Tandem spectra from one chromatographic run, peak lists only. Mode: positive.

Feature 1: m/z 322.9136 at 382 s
93.0468 (0.08), 110.0715 (1.00), 111.0578 (0.09), 111.0720 (0.13), 113.0698 (0.30), 119.0502 (0.22), 136.0742 (0.15), 151.0652 (0.10), 164.0822 (0.10), 165.0549 (0.16), 176.1154 (0.10), 177.1260 (0.09), 182.0870 (0.09), 188.1160 (0.08), 231.1204 (0.16), 239.1157 (0.20), 296.8855 (0.10), 317.1292 (0.09)

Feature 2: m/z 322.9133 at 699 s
110.0710 (1.00), 111.0716 (0.12), 113.0715 (0.16), 119.0505 (0.10), 127.0853 (0.10), 136.0747 (0.57), 138.0668 (0.18), 163.0947 (0.11), 165.0518 (0.27), 179.0949 (0.13), 182.0816 (0.16), 205.1122 (0.16), 225.1008 (0.15), 231.1283 (0.29), 232.1251 (0.13), 249.1033 (0.17), 258.1511 (0.10), 266.1208 (0.12)

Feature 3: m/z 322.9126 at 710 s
110.0717 (1.00), 113.0708 (0.19), 115.0895 (0.07), 119.0500 (0.10), 129.1050 (0.08), 136.0750 (0.52), 137.0771 (0.07), 152.0806 (0.09), 155.0915 (0.07), 165.0536 (0.14), 182.0832 (0.10), 193.0949 (0.14), 194.0947 (0.08), 225.0995 (0.16), 231.1236 (0.16), 239.1109 (0.09), 267.1102 (0.08), 314.1356 (0.10)

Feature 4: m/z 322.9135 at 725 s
107.0497 (0.09), 110.0713 (1.00), 111.0747 (0.08), 113.0702 (0.16), 119.0487 (0.10), 129.1034 (0.06), 136.0763 (0.56), 138.0678 (0.06), 165.0558 (0.08), 182.0807 (0.09), 194.0939 (0.08), 221.1373 (0.07), 225.0965 (0.09), 231.1247 (0.16), 239.1168 (0.06), 267.1070 (0.09), 268.1080 (0.06), 321.1642 (0.06)

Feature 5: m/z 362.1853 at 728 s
93.0437 (0.10), 97.0805 (0.08), 110.0716 (1.00), 111.0775 (0.12), 119.0530 (0.12), 136.0754 (0.94), 137.0753 (0.10), 155.0895 (0.11), 193.0972 (0.17), 194.0928 (0.15), 202.1082 (0.09), 221.1064 (0.12), 222.0927 (0.08), 231.1220 (0.21), 239.1159 (0.09), 267.1067 (0.15), 275.1238 (0.10), 360.1862 (0.09)

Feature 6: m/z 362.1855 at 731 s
110.0719 (0.98), 113.0696 (0.40), 119.0517 (0.19), 136.0766 (1.00), 137.0771 (0.21), 138.0673 (0.14), 159.0757 (0.25), 193.0968 (0.30), 194.0945 (0.20), 202.1089 (0.14), 225.0931 (0.26), 231.1237 (0.13), 239.1135 (0.40), 242.1246 (0.18), 267.1089 (0.31), 299.1582 (0.14), 301.1363 (0.15), 305.1071 (0.16)

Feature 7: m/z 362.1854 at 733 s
110.0712 (0.77), 113.0706 (0.25), 136.0750 (1.00), 137.0794 (0.13), 159.0771 (0.10), 163.0747 (0.16), 170.0957 (0.10), 193.0965 (0.24), 194.0942 (0.13), 225.0986 (0.15), 231.1245 (0.17), 239.1144 (0.37), 240.1190 (0.14), 267.1090 (0.25), 289.1448 (0.12), 317.1347 (0.09), 322.1387 (0.12), 344.1445 (0.11)

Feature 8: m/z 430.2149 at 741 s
95.0598 (0.10), 110.0707 (1.00), 111.0777 (0.22), 113.0702 (0.12), 115.0839 (0.15), 121.0413 (0.13), 136.0763 (0.65), 165.0554 (0.17), 182.0800 (0.24), 193.0979 (0.19), 220.1172 (0.12), 221.1081 (0.11), 231.1298 (0.13), 239.1065 (0.24), 267.1092 (0.29), 284.1272 (0.11), 335.1653 (0.17), 424.2040 (0.13)

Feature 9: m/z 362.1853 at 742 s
110.0710 (1.00), 111.0723 (0.09), 113.0720 (0.24), 136.0762 (0.78), 137.0772 (0.13), 155.0912 (0.09), 159.0751 (0.17), 193.1003 (0.25), 194.0932 (0.09), 221.1042 (0.09), 221.1378 (0.08), 225.1002 (0.16), 231.1225 (0.20), 239.1130 (0.17), 321.1615 (0.09), 322.1375 (0.10), 339.1762 (0.11), 359.1788 (0.08)

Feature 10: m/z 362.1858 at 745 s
110.0711 (0.91), 113.0705 (0.39), 114.0572 (0.08), 119.0486 (0.09), 136.0753 (1.00), 159.0751 (0.11), 193.0975 (0.12), 197.1045 (0.08), 225.0999 (0.21), 231.1231 (0.12), 232.1284 (0.08), 239.1147 (0.15), 267.1073 (0.13), 268.1110 (0.12), 278.1208 (0.08), 322.1436 (0.09), 326.1391 (0.09), 339.1754 (0.09)

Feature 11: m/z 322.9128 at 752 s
93.0436 (0.08), 107.0480 (0.09), 110.0717 (1.00), 111.0767 (0.09), 113.0706 (0.17), 119.0491 (0.11), 136.0771 (0.58), 165.0568 (0.10), 179.0911 (0.09), 182.0827 (0.14), 194.0943 (0.11), 197.1016 (0.08), 202.1076 (0.10), 206.1066 (0.08), 225.0969 (0.14), 231.1247 (0.20), 239.1116 (0.08), 275.1263 (0.11)

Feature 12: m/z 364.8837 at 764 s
110.0722 (0.27), 115.0881 (0.14), 129.1021 (0.69), 130.0849 (0.12), 141.1030 (0.30), 147.1136 (0.28), 152.0565 (0.28), 169.0963 (0.21), 170.0963 (0.13), 183.1108 (0.14), 186.1225 (0.15), 199.1070 (0.51), 226.1539 (0.31), 227.1014 (0.47), 244.1653 (1.00), 245.1707 (0.18), 252.1309 (0.13), 297.1903 (0.20)

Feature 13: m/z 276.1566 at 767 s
91.0555 (0.14), 110.0712 (1.00), 111.0724 (0.14), 112.0843 (0.12), 120.0812 (0.38), 123.0560 (0.15), 124.0685 (0.24), 129.1032 (0.14), 130.0877 (0.14), 136.0756 (0.71), 138.0634 (0.22), 155.0919 (0.14), 156.0739 (0.18), 192.0770 (0.27), 195.0897 (0.11), 209.1048 (0.12), 221.0954 (0.11), 257.1194 (0.12)

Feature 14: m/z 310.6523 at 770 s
110.0713 (0.76), 120.0786 (0.35), 129.1027 (0.48), 136.0762 (1.00), 137.0780 (0.12), 138.0668 (0.15), 147.1132 (0.13), 152.0836 (0.18), 165.0555 (0.19), 166.0582 (0.15), 167.0942 (0.16), 179.0914 (0.15), 182.0839 (0.14), 195.0848 (0.23), 197.1054 (0.24), 207.0889 (0.13), 208.0705 (0.23), 225.0977 (0.89)

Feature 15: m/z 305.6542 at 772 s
110.0716 (1.00), 120.0794 (0.13), 129.1017 (0.29), 130.0848 (0.13), 156.0740 (0.17), 159.0799 (0.12), 167.0806 (0.13), 169.1301 (0.16), 172.0746 (0.13), 176.0837 (0.11), 215.1375 (0.57), 221.1039 (0.47), 222.1079 (0.13), 239.1152 (0.19), 249.0994 (0.20), 251.0802 (0.12), 267.1057 (0.23), 288.1761 (0.13)

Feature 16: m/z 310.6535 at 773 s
102.0548 (0.34), 110.0699 (0.39), 120.0811 (0.34), 129.1026 (1.00), 130.0877 (0.22), 136.0752 (0.79), 137.0791 (0.19), 139.0664 (0.17), 147.1148 (0.22), 156.0784 (0.17), 182.0808 (0.21), 195.0860 (0.25), 203.1020 (0.38), 213.1245 (0.23), 215.1387 (0.19), 268.1434 (0.22), 286.1457 (0.17), 292.1196 (0.17)

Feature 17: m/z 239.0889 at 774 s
91.0517 (0.08), 110.0734 (0.19), 119.0495 (0.11), 123.0433 (0.13), 129.1030 (0.13), 136.0553 (0.11), 136.0747 (0.26), 152.0640 (0.12), 179.0593 (0.16), 180.0690 (0.82), 181.0730 (0.21), 193.0742 (0.19), 194.0827 (0.46), 195.0918 (1.00), 196.0569 (0.08), 196.0959 (0.24), 218.8624 (0.08), 226.0706 (0.15)

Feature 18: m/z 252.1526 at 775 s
110.0718 (0.29), 120.0814 (0.21), 129.1020 (1.00), 130.0824 (0.13), 136.0446 (0.11), 139.0888 (0.20), 156.1039 (0.11), 162.0616 (0.13), 184.1053 (0.15), 186.1191 (0.12), 194.1280 (0.17), 205.0984 (0.17), 209.0933 (0.24), 212.1297 (0.12), 218.0515 (0.10), 223.1124 (0.12), 227.1130 (0.13), 250.1253 (0.14)

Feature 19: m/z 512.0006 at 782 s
106.0525 (0.05), 110.0707 (0.23), 111.0748 (0.08), 113.0729 (0.06), 116.0703 (1.00), 117.0728 (0.08), 129.1007 (0.11), 221.1033 (0.09), 239.1092 (0.11), 240.1169 (0.07), 266.1562 (0.07), 267.1113 (0.23), 268.1086 (0.06), 325.1886 (0.06), 362.1587 (0.06), 439.1597 (0.09), 440.1652 (0.06), 458.6836 (0.06)

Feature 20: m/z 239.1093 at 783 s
91.0549 (0.11), 108.0870 (0.07), 110.0729 (0.14), 119.0498 (0.50), 123.0449 (0.87), 124.0480 (0.08), 129.1054 (0.10), 136.0754 (1.00), 137.0782 (0.18), 147.0430 (0.20), 165.0547 (0.09), 180.0683 (0.62), 181.0696 (0.08), 193.0785 (0.11), 194.0838 (0.38), 195.0911 (0.76), 196.0951 (0.18), 209.1305 (0.08)

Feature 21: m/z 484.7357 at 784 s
110.0705 (0.19), 115.0886 (0.15), 120.0810 (0.23), 127.0867 (0.51), 129.1017 (0.17), 147.1133 (0.10), 155.0812 (1.00), 156.0859 (0.10), 195.1129 (0.10), 244.1274 (0.11), 252.1328 (0.29), 310.1420 (0.12), 347.1727 (0.12), 354.2167 (0.13), 360.7077 (0.20), 409.2323 (0.30), 409.7231 (0.10), 451.2567 (0.10)

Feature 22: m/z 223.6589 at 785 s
84.0778 (0.08), 99.9715 (0.17), 114.9536 (0.11), 120.0798 (0.14), 123.0447 (0.26), 127.9774 (0.18), 128.1071 (0.13), 129.1015 (0.60), 130.0873 (1.00), 131.0902 (0.14), 143.0815 (0.09), 147.1133 (0.57), 161.9689 (0.11), 170.0585 (0.12), 173.1281 (0.26), 185.1649 (0.12), 189.0443 (0.10), 207.0323 (0.10)

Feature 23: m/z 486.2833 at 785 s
110.0721 (0.19), 127.0870 (0.47), 129.1036 (0.22), 155.0818 (1.00), 156.0813 (0.10), 157.0589 (0.10), 166.0933 (0.09), 167.1216 (0.11), 185.0528 (0.13), 204.0906 (0.08), 252.1328 (0.25), 253.1416 (0.09), 277.1538 (0.09), 312.1764 (0.10), 349.1881 (0.09), 360.7036 (0.21), 372.1927 (0.12), 409.2312 (0.22)

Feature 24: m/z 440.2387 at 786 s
110.0704 (0.14), 112.0851 (0.16), 115.0859 (0.13), 116.0712 (0.25), 129.0998 (0.23), 173.0920 (1.00), 174.0947 (0.07), 181.0986 (0.09), 209.0909 (0.20), 226.1171 (0.09), 240.1463 (0.08), 251.1069 (0.16), 252.1152 (0.09), 268.1406 (0.32), 280.1429 (0.11), 308.1333 (0.08), 343.1737 (0.10), 405.1756 (0.08)

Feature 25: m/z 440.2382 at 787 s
110.0696 (0.16), 112.0864 (0.27), 115.0877 (0.18), 116.0699 (0.55), 129.1027 (0.13), 136.0753 (0.20), 155.0834 (0.13), 173.0922 (1.00), 209.0917 (0.23), 227.1093 (0.12), 240.1438 (0.19), 251.1097 (0.22), 268.1419 (0.85), 269.1409 (0.17), 297.1675 (0.29), 312.1611 (0.12), 325.1616 (0.11), 343.1731 (0.16)

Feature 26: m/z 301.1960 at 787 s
110.0707 (0.12), 120.0804 (0.14), 125.0726 (0.15), 129.1029 (1.00), 130.1034 (0.13), 136.0626 (0.42), 178.0588 (0.17), 181.0585 (0.12), 183.1272 (0.12), 195.0783 (0.11), 200.1496 (0.19), 213.0835 (0.16), 227.1130 (0.15), 240.1357 (0.14), 244.1635 (0.12), 255.1084 (0.11), 272.1353 (0.38), 289.1582 (0.21)

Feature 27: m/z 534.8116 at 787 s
127.0866 (0.73), 155.0819 (1.00), 156.0843 (0.23), 195.1140 (0.10), 224.1400 (0.13), 244.1295 (0.42), 252.1355 (0.59), 253.1320 (0.15), 275.0981 (0.10), 285.1466 (0.10), 333.2161 (0.10), 349.1870 (0.18), 360.7192 (0.14), 409.2326 (0.13), 457.7520 (0.29), 457.7941 (0.15), 458.7576 (0.12), 533.2924 (0.11)

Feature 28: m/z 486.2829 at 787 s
84.8678 (0.10), 120.0803 (0.33), 127.0856 (0.65), 129.1012 (0.12), 155.0590 (0.10), 155.0810 (1.00), 195.0797 (0.11), 195.1133 (0.13), 216.1034 (0.12), 224.1382 (0.12), 225.1025 (0.12), 252.1339 (0.17), 269.1615 (0.12), 294.1798 (0.15), 312.6887 (0.11), 317.1346 (0.10), 342.1925 (0.10), 469.1533 (0.10)

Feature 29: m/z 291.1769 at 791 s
101.0717 (0.09), 110.0707 (0.22), 113.0662 (0.09), 114.0517 (0.08), 120.0804 (0.18), 124.0718 (0.09), 126.0591 (0.08), 129.1028 (1.00), 130.1054 (0.11), 132.1021 (0.11), 136.0757 (0.11), 143.1187 (0.25), 147.1131 (0.10), 168.1101 (0.09), 171.1093 (0.08), 184.1075 (0.10), 240.1266 (0.11), 273.1494 (0.08)

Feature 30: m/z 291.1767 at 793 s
101.1057 (0.12), 110.0697 (0.20), 129.1029 (1.00), 130.0860 (0.10), 130.1064 (0.16), 136.0616 (0.13), 143.1174 (0.49), 147.1115 (0.19), 152.0737 (0.09), 173.1298 (0.12), 193.0620 (0.10), 212.1378 (0.22), 227.1602 (0.13), 229.0790 (0.10), 230.1512 (0.16), 234.1165 (0.12), 260.1675 (0.11), 272.1584 (0.12)

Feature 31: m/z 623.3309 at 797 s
106.0524 (0.08), 127.0858 (0.08), 155.0797 (0.16), 157.0972 (0.13), 185.0915 (0.14), 198.1246 (0.07), 224.1407 (0.08), 227.1027 (0.11), 244.1287 (1.00), 245.1350 (0.31), 246.1510 (0.08), 252.1309 (0.09), 255.1063 (0.07), 290.1841 (0.07), 331.1620 (0.31), 424.8916 (0.09), 492.1389 (0.07), 574.1668 (0.09)

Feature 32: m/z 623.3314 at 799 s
110.0720 (0.07), 127.0863 (0.18), 147.0771 (0.15), 155.0826 (0.10), 185.0999 (0.07), 226.1218 (0.09), 227.1122 (0.07), 234.1103 (0.07), 243.9053 (0.08), 244.1288 (1.00), 245.1298 (0.26), 246.1335 (0.08), 252.1376 (0.07), 329.1925 (0.08), 331.1644 (0.18), 332.1652 (0.12), 502.2151 (0.07), 585.1473 (0.07)

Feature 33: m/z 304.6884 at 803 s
104.0555 (0.10), 110.0710 (0.11), 113.0708 (0.45), 120.0810 (0.70), 129.1030 (1.00), 130.0857 (0.11), 141.0659 (0.25), 158.0922 (0.11), 166.0898 (0.18), 236.1030 (0.24), 237.1297 (0.22), 253.1256 (0.12), 269.1685 (0.09), 276.1637 (0.15), 277.1541 (0.13), 281.1299 (0.12), 294.1775 (0.19), 295.1842 (0.12)

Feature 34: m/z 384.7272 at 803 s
102.0582 (0.12), 127.0872 (0.11), 147.1129 (0.18), 155.0815 (0.23), 173.0935 (0.60), 183.0791 (0.29), 183.1134 (0.15), 183.1484 (0.33), 197.0966 (0.14), 201.0854 (0.12), 211.1454 (0.29), 226.1566 (0.24), 244.1660 (1.00), 245.1681 (0.18), 325.1831 (0.30), 326.1966 (0.20), 341.1788 (0.21), 358.2080 (0.17)

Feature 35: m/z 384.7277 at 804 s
102.0538 (0.37), 110.0723 (0.27), 129.1007 (0.54), 147.1131 (0.39), 155.0813 (0.85), 173.0920 (0.93), 183.0767 (0.32), 183.1480 (0.56), 201.0872 (0.17), 211.1431 (0.49), 227.0713 (0.23), 244.1651 (1.00), 280.1287 (0.20), 285.1797 (0.40), 313.1816 (0.29), 325.1846 (0.55), 358.2056 (0.51), 359.2018 (0.18)

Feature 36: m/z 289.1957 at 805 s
91.0516 (0.09), 104.0616 (0.09), 110.0714 (0.21), 113.0713 (1.00), 114.0559 (0.11), 120.0567 (0.10), 124.0872 (0.22), 129.1035 (0.25), 132.1023 (0.36), 136.0755 (0.15), 141.0688 (0.37), 153.0625 (0.08), 159.1062 (0.09), 170.0074 (0.09), 171.0095 (0.08), 202.1102 (0.09), 209.1291 (0.12), 224.0128 (0.08)

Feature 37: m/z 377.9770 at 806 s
110.0705 (0.15), 118.0861 (0.18), 129.0651 (0.18), 129.1025 (0.83), 130.0862 (0.39), 143.1189 (0.19), 147.0762 (0.25), 147.1131 (1.00), 159.0736 (0.15), 185.1642 (0.59), 213.0880 (0.25), 231.0945 (0.27), 234.1469 (0.45), 241.0814 (0.17), 321.1781 (0.80), 322.1817 (0.17), 348.1657 (0.14), 365.1899 (0.15)

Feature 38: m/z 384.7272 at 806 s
102.0537 (0.48), 129.1018 (0.54), 147.1115 (0.40), 155.0806 (0.81), 173.0928 (0.95), 175.0696 (0.30), 183.1481 (0.35), 197.0985 (0.22), 201.0851 (0.19), 211.1438 (0.53), 231.0992 (0.27), 244.1663 (1.00), 245.1705 (0.19), 285.1785 (0.27), 325.1879 (0.82), 326.1900 (0.39), 341.1230 (0.17), 358.2087 (0.35)

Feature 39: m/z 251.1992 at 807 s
110.0683 (0.06), 111.0944 (0.06), 112.0870 (0.05), 120.0817 (0.04), 129.1021 (1.00), 130.1061 (0.10), 147.1127 (0.06), 166.0632 (0.05), 175.1184 (0.05), 186.1118 (0.04), 197.1654 (0.11), 198.1744 (0.05), 214.1283 (0.04), 214.1916 (0.04), 225.1587 (0.09), 241.1277 (0.05), 242.1911 (0.08), 243.1709 (0.10)

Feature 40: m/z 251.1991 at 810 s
110.0694 (0.09), 112.0760 (0.06), 113.0538 (0.06), 113.0728 (0.11), 120.0799 (0.09), 122.0625 (0.06), 129.1020 (1.00), 129.1270 (0.05), 130.1015 (0.08), 136.0769 (0.07), 141.1230 (0.06), 147.1100 (0.22), 158.0890 (0.11), 178.1329 (0.05), 192.0714 (0.07), 197.1653 (0.32), 214.1895 (0.17), 243.1708 (0.09)

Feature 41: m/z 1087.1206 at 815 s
103.0541 (0.09), 120.0836 (0.33), 152.0590 (0.10), 166.0863 (1.00), 167.0897 (0.23), 173.0931 (0.08), 243.1235 (0.09), 247.1264 (0.08), 268.1240 (0.05), 283.1324 (0.08), 922.0123 (0.72), 923.0032 (0.25), 924.0044 (0.06), 946.1072 (0.08)

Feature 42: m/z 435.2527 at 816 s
140.0702 (0.28), 141.1050 (0.08), 143.1158 (0.09), 147.1108 (0.08), 173.0877 (0.07), 185.1690 (0.09), 203.1024 (0.54), 204.1036 (0.09), 211.1444 (0.09), 215.1365 (0.21), 231.0979 (1.00), 232.1024 (0.11), 244.1637 (0.25), 325.1884 (0.16), 354.1734 (0.08), 358.2098 (0.14), 359.2028 (0.07), 396.2224 (0.15)

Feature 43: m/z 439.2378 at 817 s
110.0719 (0.22), 120.0806 (0.21), 129.1011 (0.22), 143.1172 (1.00), 144.1214 (0.24), 156.0768 (0.18), 171.1124 (0.77), 199.1039 (0.22), 215.1391 (0.71), 216.1428 (0.27), 227.1005 (0.21), 249.0979 (0.26), 267.1081 (0.22), 352.1966 (0.21), 354.1703 (0.86), 354.6727 (0.46), 396.1487 (0.17), 424.1409 (0.24)

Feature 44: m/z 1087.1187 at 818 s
103.0519 (0.05), 120.0804 (0.28), 131.0543 (0.06), 148.9200 (0.05), 149.0558 (0.05), 152.0662 (0.07), 166.0875 (1.00), 167.0866 (0.13), 366.1531 (0.05), 636.6477 (0.06), 887.1203 (0.05), 891.6204 (0.05), 922.0137 (0.57), 923.0240 (0.27), 923.0899 (0.08), 924.0399 (0.06), 1041.2637 (0.06), 1068.4735 (0.05)

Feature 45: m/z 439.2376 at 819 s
110.0706 (0.28), 129.1027 (0.26), 136.0755 (0.25), 141.1031 (0.17), 143.1185 (0.98), 169.0968 (0.20), 171.1125 (0.51), 182.0816 (0.17), 183.0892 (0.13), 190.0999 (0.17), 215.1391 (1.00), 239.1138 (0.30), 267.1110 (0.34), 331.1661 (0.17), 354.1716 (0.47), 354.6705 (0.45), 356.1455 (0.25), 396.1481 (0.15)

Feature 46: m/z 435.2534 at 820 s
102.0547 (0.14), 129.1080 (0.15), 140.0713 (0.26), 168.0642 (0.24), 171.1087 (0.14), 183.0763 (0.11), 185.0909 (0.23), 203.1028 (1.00), 204.1051 (0.20), 215.1364 (0.11), 226.1536 (0.18), 231.0964 (0.76), 232.0990 (0.11), 244.1658 (0.33), 302.1344 (0.17), 325.1859 (0.25), 358.2059 (0.22), 396.2249 (0.19)

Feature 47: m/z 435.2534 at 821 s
136.0744 (0.12), 140.0698 (0.12), 147.1155 (0.14), 168.0641 (0.14), 183.1498 (0.17), 185.0932 (0.11), 203.1019 (1.00), 204.1049 (0.18), 231.0974 (0.81), 232.1000 (0.14), 244.1665 (0.27), 245.0784 (0.14), 245.1665 (0.16), 302.1353 (0.15), 313.1805 (0.11), 325.1861 (0.22), 358.2059 (0.20), 396.2294 (0.11)

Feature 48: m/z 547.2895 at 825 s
101.0707 (0.21), 110.0725 (0.10), 115.9662 (0.10), 173.1281 (1.00), 174.1305 (0.16), 201.0861 (0.16), 201.1227 (0.38), 212.1040 (0.13), 213.0892 (0.32), 218.1510 (0.10), 240.0954 (0.13), 241.0832 (0.17), 242.1478 (0.16), 258.1082 (0.26), 329.1462 (0.45), 329.1787 (0.22), 330.1304 (0.11), 347.1605 (0.13)

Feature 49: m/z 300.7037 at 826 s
102.0574 (0.15), 110.0706 (0.32), 113.0699 (0.23), 115.0858 (0.16), 118.0855 (0.19), 120.0800 (0.30), 129.1014 (1.00), 147.1124 (0.25), 155.0472 (0.17), 157.1327 (0.40), 168.0984 (0.15), 183.1223 (0.29), 211.1183 (0.85), 228.1455 (0.36), 246.1557 (0.16), 254.1585 (0.17), 256.0875 (0.28), 272.1807 (0.16)

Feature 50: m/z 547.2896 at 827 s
101.0705 (0.46), 115.9625 (0.12), 173.1287 (1.00), 174.1338 (0.14), 195.0752 (0.19), 201.0863 (0.22), 201.1239 (0.40), 202.1220 (0.16), 212.1044 (0.16), 213.0847 (0.25), 230.1149 (0.19), 241.0796 (0.48), 242.1511 (0.13), 258.1079 (0.25), 312.1212 (0.16), 329.1446 (0.43), 329.1846 (0.31), 347.1574 (0.27)

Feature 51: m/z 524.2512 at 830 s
133.0609 (0.24), 136.0757 (1.00), 137.0788 (0.14), 185.0548 (0.04), 188.0653 (0.08), 213.0541 (0.11), 230.0772 (0.10), 231.0616 (0.27), 248.0885 (0.28), 249.0883 (0.05), 249.1592 (0.71), 250.1626 (0.05), 251.1048 (0.18), 277.1534 (0.11), 279.0984 (0.19), 393.1377 (0.04), 394.1260 (0.05), 411.1490 (0.06)

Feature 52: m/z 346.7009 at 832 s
110.0709 (0.21), 115.0867 (0.16), 118.0868 (0.29), 129.1021 (0.16), 130.0623 (0.15), 136.0770 (0.23), 148.0587 (0.15), 155.0810 (0.15), 155.1207 (0.14), 183.1132 (0.15), 185.1096 (0.13), 201.1229 (1.00), 213.0831 (0.14), 225.1277 (0.15), 249.1556 (0.28), 303.1461 (0.72), 304.1443 (0.29), 320.1695 (0.46)

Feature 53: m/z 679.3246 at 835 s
110.0712 (0.30), 112.0519 (0.10), 113.0750 (0.09), 126.0505 (0.09), 213.0842 (0.21), 265.1277 (0.11), 283.1405 (0.12), 314.1312 (0.11), 316.1404 (0.10), 320.1671 (0.34), 332.1443 (0.45), 348.1668 (1.00), 349.1685 (0.25), 371.0123 (0.08), 412.3028 (0.09), 469.1980 (0.12), 560.2433 (0.17), 561.2621 (0.09)

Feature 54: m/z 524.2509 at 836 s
110.0728 (0.12), 129.1016 (0.23), 133.0619 (0.29), 136.0761 (1.00), 137.0804 (0.31), 207.1117 (0.15), 213.0493 (0.22), 230.0752 (0.14), 231.0607 (0.19), 232.0625 (0.13), 233.1303 (0.11), 248.0890 (0.41), 249.1607 (0.53), 250.1621 (0.13), 251.1037 (0.23), 277.1554 (0.21), 279.0959 (0.21), 411.1509 (0.11)

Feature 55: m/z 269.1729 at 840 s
103.0561 (0.07), 110.0743 (0.07), 113.0718 (0.11), 120.0804 (1.00), 129.1056 (0.06), 140.0795 (0.07), 143.1104 (0.11), 157.1084 (0.24), 166.0876 (0.07), 170.1274 (0.33), 174.1334 (0.08), 185.1025 (0.12), 210.0792 (0.07), 225.1715 (0.08), 237.1351 (0.07), 251.1658 (0.08), 254.1606 (0.22), 255.1704 (0.07)

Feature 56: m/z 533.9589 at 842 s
129.1016 (0.20), 168.0643 (0.22), 169.1001 (0.13), 185.0904 (0.13), 187.0794 (0.12), 187.1438 (0.12), 203.1027 (1.00), 204.1072 (0.20), 213.0918 (0.15), 215.1379 (0.13), 231.0965 (0.84), 240.1373 (0.15), 293.1151 (0.13), 304.1525 (0.11), 310.1461 (0.13), 325.1927 (0.22), 327.1883 (0.13), 342.1236 (0.15)

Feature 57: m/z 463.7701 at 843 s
115.0859 (0.04), 116.0705 (0.04), 120.0657 (0.05), 129.1013 (0.09), 136.0744 (0.04), 141.0983 (0.05), 147.1143 (0.04), 161.0910 (0.05), 173.0957 (0.04), 182.0778 (0.04), 197.1282 (0.04), 201.1232 (0.16), 215.1391 (1.00), 216.1412 (0.18), 217.0832 (0.04), 349.1972 (0.06), 356.6885 (0.07), 426.2001 (0.04)

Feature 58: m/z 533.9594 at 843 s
129.1044 (0.13), 168.0623 (0.15), 172.1129 (0.10), 182.0791 (0.11), 203.1014 (1.00), 204.1088 (0.11), 211.1461 (0.12), 231.0978 (0.47), 232.0995 (0.12), 247.1077 (0.12), 249.1496 (0.16), 256.1282 (0.14), 276.1357 (0.10), 292.1256 (0.10), 299.2044 (0.12), 302.1296 (0.11), 325.1878 (0.16), 531.2864 (0.11)

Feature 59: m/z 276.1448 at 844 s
91.0555 (0.10), 103.0538 (0.25), 110.0697 (0.14), 113.0147 (0.10), 120.0798 (0.20), 129.0990 (0.12), 131.0485 (0.33), 132.0566 (1.00), 133.0540 (0.18), 139.0311 (0.17), 141.0108 (0.13), 148.0770 (0.24), 149.0844 (0.14), 157.0052 (0.25), 159.0013 (0.08), 167.0260 (0.29), 170.0223 (0.12), 184.0529 (0.29)

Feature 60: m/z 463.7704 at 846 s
102.0544 (0.05), 104.0550 (0.05), 120.0606 (0.04), 120.0793 (0.05), 129.1019 (0.09), 132.1017 (0.06), 143.1137 (0.05), 201.1238 (0.12), 202.1247 (0.04), 215.1388 (1.00), 216.1424 (0.12), 217.0836 (0.08), 229.1190 (0.18), 235.0961 (0.10), 302.1319 (0.05), 344.1439 (0.05), 357.1835 (0.04), 445.1866 (0.04)

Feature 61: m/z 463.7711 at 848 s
110.0720 (0.07), 120.0790 (0.17), 129.1013 (0.19), 132.1017 (0.08), 136.0745 (0.10), 186.0828 (0.07), 187.1104 (0.08), 201.1255 (0.18), 215.1396 (1.00), 216.1422 (0.26), 217.0798 (0.13), 217.1354 (0.11), 230.1030 (0.07), 235.0938 (0.14), 246.1481 (0.09), 251.1061 (0.07), 344.1535 (0.07), 460.2331 (0.07)

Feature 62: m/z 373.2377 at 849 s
110.0708 (0.12), 120.0793 (0.15), 129.1018 (1.00), 132.1019 (0.22), 136.0762 (0.13), 143.1177 (0.27), 169.0954 (0.13), 175.1196 (0.23), 201.1235 (0.55), 207.1468 (0.12), 229.1180 (0.13), 230.1478 (0.15), 240.1351 (0.12), 260.1969 (0.20), 272.1344 (0.28), 282.1810 (0.12), 358.1797 (0.16), 371.2291 (0.15)

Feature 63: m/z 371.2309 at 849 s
120.0812 (0.20), 129.1021 (1.00), 130.1048 (0.16), 141.1002 (0.21), 143.1173 (0.25), 169.0962 (0.44), 175.1184 (0.46), 187.1102 (0.16), 197.1320 (0.16), 201.1235 (0.80), 213.0890 (0.16), 215.1409 (0.17), 240.1333 (0.16), 260.1995 (0.19), 271.1842 (0.17), 272.1336 (0.31), 288.2055 (0.25), 358.1802 (0.22)

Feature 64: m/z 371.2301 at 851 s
101.1096 (0.15), 110.0730 (0.13), 116.0690 (0.13), 118.0890 (0.13), 129.0676 (0.14), 129.1015 (1.00), 130.1064 (0.14), 132.1038 (0.14), 143.1172 (0.13), 175.1185 (0.30), 187.1439 (0.15), 201.1230 (0.24), 229.1180 (0.15), 230.1501 (0.13), 257.1954 (0.13), 280.1297 (0.14), 358.1783 (0.15), 359.2433 (0.13)

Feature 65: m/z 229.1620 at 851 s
95.0500 (0.06), 98.9760 (0.05), 100.1141 (0.12), 107.0868 (0.05), 110.0178 (0.05), 110.0712 (0.08), 113.0714 (0.08), 113.1076 (0.05), 113.9625 (0.05), 116.0708 (1.00), 117.0241 (0.06), 117.0708 (0.12), 118.9664 (0.07), 129.1045 (0.09), 130.0708 (0.06), 138.1287 (0.08), 163.9422 (0.05), 165.1408 (0.05)

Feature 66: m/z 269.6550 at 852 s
110.0753 (0.17), 118.0631 (0.12), 119.0497 (0.28), 120.0567 (0.11), 120.0805 (0.30), 129.1027 (0.59), 136.0758 (1.00), 137.0807 (0.14), 152.1006 (0.11), 165.0557 (0.29), 166.1028 (0.11), 167.0818 (0.11), 170.1344 (0.11), 182.0803 (0.23), 183.1161 (0.12), 197.1105 (0.13), 210.0762 (0.13), 226.1335 (0.11)

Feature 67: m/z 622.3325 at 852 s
141.1041 (0.10), 159.0711 (0.07), 196.0596 (0.08), 203.1022 (1.00), 204.1057 (0.07), 226.1161 (0.09), 230.1167 (0.07), 231.0942 (0.10), 256.0937 (0.11), 325.6742 (0.08), 337.1585 (0.07), 344.6830 (0.07), 398.1618 (0.08), 416.2076 (0.08), 454.2616 (0.08), 458.2449 (0.07), 465.2241 (0.11), 558.2672 (0.07)

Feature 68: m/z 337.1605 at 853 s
93.0468 (0.06), 110.0707 (0.06), 110.0939 (0.05), 112.0899 (0.10), 115.0578 (0.04), 120.0808 (1.00), 121.0829 (0.14), 129.1030 (0.08), 133.0619 (0.06), 136.0736 (0.05), 141.1025 (0.04), 153.0634 (0.04), 177.1019 (0.29), 186.1212 (0.05), 189.1291 (0.04), 215.0612 (0.04), 244.1073 (0.04), 290.1185 (0.06)

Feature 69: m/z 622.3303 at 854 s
115.0847 (0.10), 136.0584 (0.07), 169.0988 (0.09), 176.1010 (0.07), 203.0479 (0.08), 203.1023 (1.00), 204.1048 (0.20), 231.0971 (0.09), 323.1676 (0.09), 366.1117 (0.07), 413.1632 (0.07), 423.7042 (0.08), 451.2159 (0.08), 464.7284 (0.07), 475.2577 (0.07), 507.2740 (0.07), 507.7750 (0.13), 508.2660 (0.07)

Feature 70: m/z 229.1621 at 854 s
93.0449 (0.06), 111.0755 (0.06), 112.0793 (0.06), 113.0702 (0.14), 113.1067 (0.06), 114.0538 (0.06), 116.0707 (1.00), 117.0729 (0.12), 118.9678 (0.10), 121.0761 (0.07), 129.1021 (0.35), 130.1016 (0.06), 138.1278 (0.10), 140.0058 (0.06), 164.9122 (0.11), 166.1003 (0.07), 166.1234 (0.07), 180.0833 (0.06)

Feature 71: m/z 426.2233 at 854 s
120.0816 (0.09), 129.1017 (0.14), 130.0864 (0.09), 136.0731 (0.21), 147.1146 (0.09), 157.0623 (0.10), 181.0618 (0.21), 199.0729 (0.10), 203.1019 (0.15), 217.0832 (0.45), 218.0822 (0.08), 226.1537 (0.10), 237.1234 (0.15), 244.1654 (1.00), 245.0781 (0.27), 245.1689 (0.09), 265.1171 (0.21), 343.2317 (0.10)

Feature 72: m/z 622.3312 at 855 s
116.0733 (0.22), 126.0527 (0.08), 157.0991 (0.08), 185.0880 (0.12), 185.1232 (0.08), 203.1019 (1.00), 204.1067 (0.15), 216.0967 (0.10), 245.1185 (0.08), 247.1295 (0.11), 263.0873 (0.08), 358.1968 (0.08), 416.1833 (0.08), 443.1920 (0.09), 461.2058 (0.08), 475.7041 (0.08), 507.2697 (0.08), 597.7473 (0.08)

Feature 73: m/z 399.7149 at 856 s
102.0548 (0.42), 110.0709 (0.53), 120.0656 (1.00), 132.0784 (0.19), 159.0838 (0.19), 166.0625 (0.32), 184.1102 (0.14), 213.0856 (0.51), 223.1567 (0.14), 231.0972 (0.46), 234.1246 (0.31), 235.1227 (0.14), 251.1508 (0.78), 252.1482 (0.16), 267.1112 (0.27), 295.1043 (0.15), 352.1247 (0.22), 380.1932 (0.25)

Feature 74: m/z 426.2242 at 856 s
102.0548 (0.20), 110.0727 (0.13), 126.0544 (0.19), 129.1025 (0.23), 136.0765 (0.18), 147.1123 (0.23), 169.1002 (0.14), 181.0604 (0.19), 183.1537 (0.12), 185.0880 (0.12), 187.1115 (0.21), 217.0822 (0.42), 237.1237 (0.14), 244.1656 (1.00), 245.0767 (0.23), 245.1658 (0.32), 265.1173 (0.26), 343.2344 (0.12)

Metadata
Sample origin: Homo sapiens
Mass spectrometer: maXis
Sample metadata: method: maXis instrument, HPLC; material: sputum; clinical group: cystic fibrosis
Data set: CF sputum HPLC CF v non-CF maxis
